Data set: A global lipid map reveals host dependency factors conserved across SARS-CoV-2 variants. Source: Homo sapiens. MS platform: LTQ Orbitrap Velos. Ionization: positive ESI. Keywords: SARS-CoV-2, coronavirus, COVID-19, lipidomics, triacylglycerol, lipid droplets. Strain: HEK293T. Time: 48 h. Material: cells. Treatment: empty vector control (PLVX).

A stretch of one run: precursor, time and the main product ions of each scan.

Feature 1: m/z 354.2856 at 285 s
103.0339 100
163.0994 3
175.0721 28
336.2476 7
337.2545 15

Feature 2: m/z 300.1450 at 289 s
96.1214 20
111.1178 17
114.1290 19
138.1038 7
170.1858 6
226.2570 7
229.1841 18
238.2291 23
239.2723 7
241.8265 16
258.3047 21
264.3017 56
265.3264 18
271.2409 21
273.3238 10
281.2420 15
282.2877 100
283.2092 60

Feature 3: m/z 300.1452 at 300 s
90.0009 14
100.0502 5
112.1404 5
129.0046 4
166.1466 5
212.2610 4
214.1858 4
225.2675 4
256.2399 73
258.2528 5
265.2828 2
281.2254 16
282.3347 100

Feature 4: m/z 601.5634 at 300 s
167.2181 21
301.2177 73
382.3271 19
409.9283 100
416.3517 27
425.2249 17
485.2502 20
507.4084 20
517.0591 32
519.0728 67
528.4548 17
541.3202 34
542.1242 49
557.1320 22
563.9987 29
566.0481 20
583.8632 23
584.5690 28

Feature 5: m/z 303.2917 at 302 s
240.2884 18
241.2574 45
242.2525 100

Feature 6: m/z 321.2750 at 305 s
89.0262 35
111.1526 17
137.0634 29
155.1508 25
156.1679 35
167.0356 15
207.2472 25
224.2767 23
239.0375 27
244.1761 16
253.2932 11
261.2001 52
263.2273 36
279.2848 41
283.3269 100
285.1832 19
292.1591 22
303.2856 62

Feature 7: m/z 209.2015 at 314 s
83.1036 3
112.1015 5
135.1771 3
149.0794 7
152.1752 13
181.1661 25
191.2206 100

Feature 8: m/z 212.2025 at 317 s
58.9785 8
72.0898 100
91.0724 8
150.0383 5
152.0987 98
170.2096 7
176.2255 16
195.0785 79

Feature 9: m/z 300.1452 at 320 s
117.9930 1
154.8604 1
227.7459 1
300.1449 100

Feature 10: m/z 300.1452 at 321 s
86.0516 6
102.1097 6
107.8865 4
117.1550 7
137.0649 13
141.0945 19
212.0826 18
212.8873 6
227.0790 47
231.1623 21
241.0210 11
242.2974 5
265.2102 27
272.2293 32
282.3545 78
283.2573 100

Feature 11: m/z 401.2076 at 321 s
179.1266 19
198.8993 15
200.9951 18
214.1899 16
243.1881 17
253.2509 16
255.0139 25
259.0483 33
299.1407 15
300.2072 36
301.1168 25
318.9724 46
325.3752 20
343.2777 100
351.2272 19
381.3816 19
384.3696 40
392.8062 47

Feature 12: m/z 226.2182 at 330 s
109.1490 20
137.1183 28
142.1422 14
152.1589 12
154.0588 7
155.1332 53
166.1808 56
180.2280 50
184.0228 20
184.9500 11
192.0959 100
193.1565 25

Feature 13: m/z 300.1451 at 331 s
71.9772 12
75.0473 10
99.0881 17
137.1807 7
185.1707 10
220.0082 7
227.0635 15
240.3003 56
254.1348 7
259.1378 37
265.0568 11
268.2996 14
269.2763 14
271.3299 24
273.3062 11
281.2829 43
282.3432 60
283.2365 100

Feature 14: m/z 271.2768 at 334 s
240.2325 100
254.2482 17
271.2746 73

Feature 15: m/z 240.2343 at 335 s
125.0591 27
134.1061 97
150.1669 19
154.1046 26
155.0346 100
166.1346 76
168.1981 77
182.1174 10
195.1481 37
196.0778 72
197.2072 38
198.0985 34
199.1516 34
204.2057 39
207.2592 36
222.2375 46
223.2235 37

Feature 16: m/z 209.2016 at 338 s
56.9406 6
91.0727 28
93.0539 11
100.0876 12
121.0562 24
137.0936 9
139.0990 100
148.9727 16
167.1583 11
177.2310 43
182.2276 68
191.1019 88
192.9731 5

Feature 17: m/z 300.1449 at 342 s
99.0920 2
100.0757 1
105.1286 1
166.0686 1
217.1313 1
270.9929 1
300.1449 100

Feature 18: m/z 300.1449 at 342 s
99.0548 100
123.1031 4
129.0840 2
231.2256 4
239.1819 2
240.2609 9
241.2812 3
271.3036 75
272.2950 55
282.3231 50
283.1877 24

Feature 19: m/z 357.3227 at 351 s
90.0765 68
100.0236 84
102.9974 76
128.1037 78
132.9877 78
250.8380 85
254.9442 80
268.2769 75
306.2325 72
338.3420 99
341.7904 79
346.0629 76
348.8833 100

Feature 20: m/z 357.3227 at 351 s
121.0924 9
181.0545 18
185.0709 18
200.2060 12
205.1730 12
209.1647 14
211.2314 14
245.2486 58
282.3445 24
283.1960 42
296.8505 30
299.3364 100
315.2882 13
316.1859 15
319.3044 12
321.1810 35
338.7058 75
340.4055 46

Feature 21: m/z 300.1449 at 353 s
99.0764 87
100.0656 22
117.1049 2
194.1689 3
255.1895 2
271.3145 100

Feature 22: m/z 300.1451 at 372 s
104.0707 4
300.1453 100

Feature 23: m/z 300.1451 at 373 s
99.0234 41
103.9754 20
129.0376 12
138.1146 13
141.1767 15
208.0924 11
214.8091 21
226.2557 30
238.0354 20
240.1740 35
243.2125 14
254.2867 30
258.1718 10
264.2000 26
269.2498 24
272.2776 17
282.2632 97
283.2943 100

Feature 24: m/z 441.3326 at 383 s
133.0662 5
165.0912 4
177.1507 3
209.2021 6
235.1906 2
271.2297 4
291.3591 4
315.1781 100
380.7787 3
382.4408 2
383.3066 4
424.3618 30

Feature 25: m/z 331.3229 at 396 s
268.2639 12
269.2670 26
270.2701 100

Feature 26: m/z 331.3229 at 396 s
268.3200 19
269.3220 100
270.3020 66

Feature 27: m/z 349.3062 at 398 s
110.1197 30
111.1269 16
125.0469 14
133.0432 23
147.1411 13
149.0917 48
177.1867 34
208.9563 12
233.1959 100
247.1044 39
250.1707 12
265.1515 28
281.0046 20
289.2080 12
291.1232 61
295.2451 14
331.2172 24
332.3398 17

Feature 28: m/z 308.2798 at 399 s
80.8909 4
129.0700 15
171.1036 17
176.1747 39
177.1149 3
182.0444 3
218.1624 29
219.2640 3
263.8506 2
273.1226 5
289.9202 11
291.3161 100

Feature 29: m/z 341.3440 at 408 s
84.0693 100
85.1062 41
114.0713 28
115.0451 13
267.3106 14
313.3917 4
322.3711 16
323.3350 10

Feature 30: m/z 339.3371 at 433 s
84.1054 100
114.1367 38
121.0908 4
136.1608 2
227.1540 2
238.1208 2
247.2644 3
257.0177 2
265.3192 5
266.3298 15
279.1966 12
281.0732 8
282.3344 2
297.3648 6
304.3252 6
320.6819 3
321.3112 67
322.3743 9

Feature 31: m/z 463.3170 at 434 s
205.2538 18
257.2906 14
290.1937 15
329.3453 19
375.3204 13
383.3198 66
389.2528 11
401.3735 14
402.3197 31
403.4169 41
405.3406 41
419.1789 13
420.4922 22
422.2112 12
427.3265 15
445.4025 100
446.1787 96
454.7285 29

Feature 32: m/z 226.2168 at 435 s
72.0553 92
86.1210 100
93.1260 4
121.9461 19
124.0180 6
136.1131 32
138.1702 34
150.1342 42
154.1141 20
155.1197 23
167.1344 89
168.0374 15
184.1889 6
194.1241 23
208.1840 60

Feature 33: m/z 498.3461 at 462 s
104.0711 12
105.1088 5
184.0190 40
185.0139 17
186.0881 8
478.3559 5
479.3668 68
480.3333 100

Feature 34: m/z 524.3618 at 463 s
184.0711 100
185.0488 37
186.0912 19
452.9456 3
504.3802 4
505.3990 19
506.4137 71
507.3584 2

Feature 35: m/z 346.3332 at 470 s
81.1015 18
82.0646 5
83.0995 6
97.0828 13
98.0935 14
109.1391 5
111.0595 12
121.1015 21
122.1503 6
135.0840 29
136.1823 11
149.1883 15
153.1332 9
271.2518 11
272.2836 100
298.3152 21
328.3098 25
329.2619 6

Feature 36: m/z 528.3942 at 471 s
104.1072 37
122.1240 5
138.9481 5
147.1438 6
184.0739 100
194.0299 6
194.1601 6
233.1792 6
319.2977 6
416.2102 6
474.9165 6
477.7798 6
486.1136 7
503.7965 7
504.8802 6
511.3912 25
518.7116 6
526.6946 6

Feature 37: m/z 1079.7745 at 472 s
104.1071 69
146.9821 3
491.3018 2
492.3085 100
551.3821 47

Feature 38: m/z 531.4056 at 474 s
104.1071 45
105.1103 11
184.0736 100
185.0771 27
186.0779 7
347.3374 2
512.3925 10
513.3942 2
531.4048 7

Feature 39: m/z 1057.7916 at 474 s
104.1071 58
184.0736 80
258.1105 3
346.3340 2
511.3897 15
529.4002 100
530.4029 3

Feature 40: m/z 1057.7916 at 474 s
511.4838 14
528.6374 5
529.7706 100
543.4468 5
632.5007 19

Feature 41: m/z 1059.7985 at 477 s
104.1071 87
105.1103 13
184.0736 100
185.0772 17
186.0782 6
258.1100 3
492.3094 4
511.3880 8
512.3923 9
513.3954 7
529.4000 45
530.4033 73
531.4059 50

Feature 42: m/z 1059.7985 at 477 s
511.4368 12
512.4773 17
513.4069 9
528.8149 3
529.4512 73
530.4266 100
531.4233 61
543.5217 4
544.4167 5
545.4902 3
551.4457 6
632.5220 13
633.5370 23
634.6042 16

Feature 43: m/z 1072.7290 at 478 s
104.1071 100
146.9814 6
485.2644 75
492.3080 76
544.3373 30
551.3809 32

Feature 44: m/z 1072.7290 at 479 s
485.3018 27
492.3695 22
536.5461 4
543.4960 8
544.3801 100
550.7323 9
551.4409 88
625.5390 6
632.5734 7

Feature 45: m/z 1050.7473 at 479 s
104.1070 76
108.0708 3
141.1024 3
163.1611 3
184.0735 100
231.1642 3
287.8064 3
324.0617 3
400.0486 3
504.3447 8
506.8170 3
511.3921 8
522.3560 56
529.3994 65
545.4947 3
676.2299 3
914.7697 3
992.4998 4

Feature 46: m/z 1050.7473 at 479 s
504.4375 17
511.4719 25
522.3705 99
523.5298 4
529.4810 100
536.4213 10
543.5372 12
625.6063 21
632.6107 16
932.0319 2
991.7264 5

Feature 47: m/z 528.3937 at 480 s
184.0479 30
509.4102 3
510.4393 100
511.3995 11

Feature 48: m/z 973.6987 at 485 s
346.3285 14
426.1766 2
469.3457 16
486.4557 4
487.3571 100
488.4963 3
912.6836 12
955.7914 3

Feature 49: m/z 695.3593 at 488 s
439.3440 15
461.4323 16
474.3141 13
506.5167 22
507.5334 15
531.3926 38
547.3807 15
551.6108 89
565.7877 26
572.1203 15
580.4862 14
605.8076 47
613.2158 100
635.4451 37
639.4526 27
646.8001 14
668.4463 15
677.5197 81

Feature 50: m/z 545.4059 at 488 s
98.1020 5
100.0269 5
104.1073 21
105.9622 5
123.1387 5
129.0430 5
135.1351 5
139.1177 6
170.0063 5
194.9928 5
273.9785 18
315.3352 9
346.3338 100
451.0769 5
457.9281 5
485.2632 9
486.2678 42
524.0174 7

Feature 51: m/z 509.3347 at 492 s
447.4858 3
448.3057 90
465.3513 4
466.3280 100
491.3441 12

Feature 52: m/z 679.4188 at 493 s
291.3466 7
301.3351 7
309.2205 3
401.3097 35
442.3834 3
535.4099 8
536.8007 3
617.5198 5
618.4613 6
619.2361 4
636.3499 8
660.4097 10
661.5481 100
662.5087 95

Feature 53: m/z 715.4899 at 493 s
219.2675 33
365.2705 36
390.1487 39
595.3622 30
598.9300 29
612.2393 37
617.8067 52
625.5217 32
626.5789 29
630.3745 47
633.0339 44
638.5124 36
641.8984 40
656.5176 47
658.6028 32
693.4308 46
697.8293 100
698.6594 93

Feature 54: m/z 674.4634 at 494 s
415.3343 6
489.3664 6
527.4210 24
531.4691 17
544.6226 31
545.3858 100
583.4299 14
589.2692 14
592.4599 6
601.1027 96
602.0887 6
613.2940 6
615.5555 11
616.3936 6
639.5410 39
655.9496 17
656.9996 23
657.6013 21

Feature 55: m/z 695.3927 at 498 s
302.8669 21
403.2735 39
489.4921 25
506.5576 23
531.3159 21
551.6237 50
568.0907 22
597.4368 20
610.6568 27
613.1339 44
635.3423 98
637.3993 37
639.5287 76
651.8163 23
655.9644 35
676.7748 21
677.4861 100
678.3564 60

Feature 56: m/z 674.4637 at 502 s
285.1637 14
516.1230 14
523.3395 15
531.3565 52
532.2760 13
544.7620 37
545.3701 61
569.1822 30
583.4340 17
589.4103 36
600.7742 17
601.3832 79
615.1578 83
616.0639 26
636.2630 14
639.6577 14
656.8960 100
657.7484 28

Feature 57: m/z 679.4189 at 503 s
184.0859 7
248.1596 3
265.2579 6
292.2338 3
335.3604 4
336.4066 5
379.2054 4
401.3681 3
574.3796 3
597.1382 4
617.7230 4
619.7217 4
621.1319 8
636.4225 7
642.5604 3
661.4668 23
662.5264 100
679.4144 88

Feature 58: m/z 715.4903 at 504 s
361.4190 59
459.3660 54
505.5281 70
585.5564 44
594.7795 39
600.2094 50
603.5419 46
611.8057 48
632.8456 32
655.4399 59
657.4969 92
671.7437 70
674.1712 32
677.4645 40
681.5150 59
693.2640 53
696.9119 100
698.6764 34

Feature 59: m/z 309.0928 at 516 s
105.0621 60
130.1270 4
151.1591 6
167.1489 4
168.9506 5
196.2003 8
197.1728 3
198.1947 10
218.2445 10
225.1294 6
231.0675 99
232.1772 8
237.1865 6
247.2682 7
249.2095 4
289.1159 100
291.1005 40
292.0735 11

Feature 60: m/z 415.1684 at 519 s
119.0579 69
133.1524 18
162.8696 9
231.2112 13
263.0572 10
293.7692 8
295.2792 10
297.2359 11
303.3094 19
310.3836 9
328.3430 8
333.1238 15
339.4127 10
357.3640 36
379.2912 11
385.2962 13
397.3375 55
398.2820 100
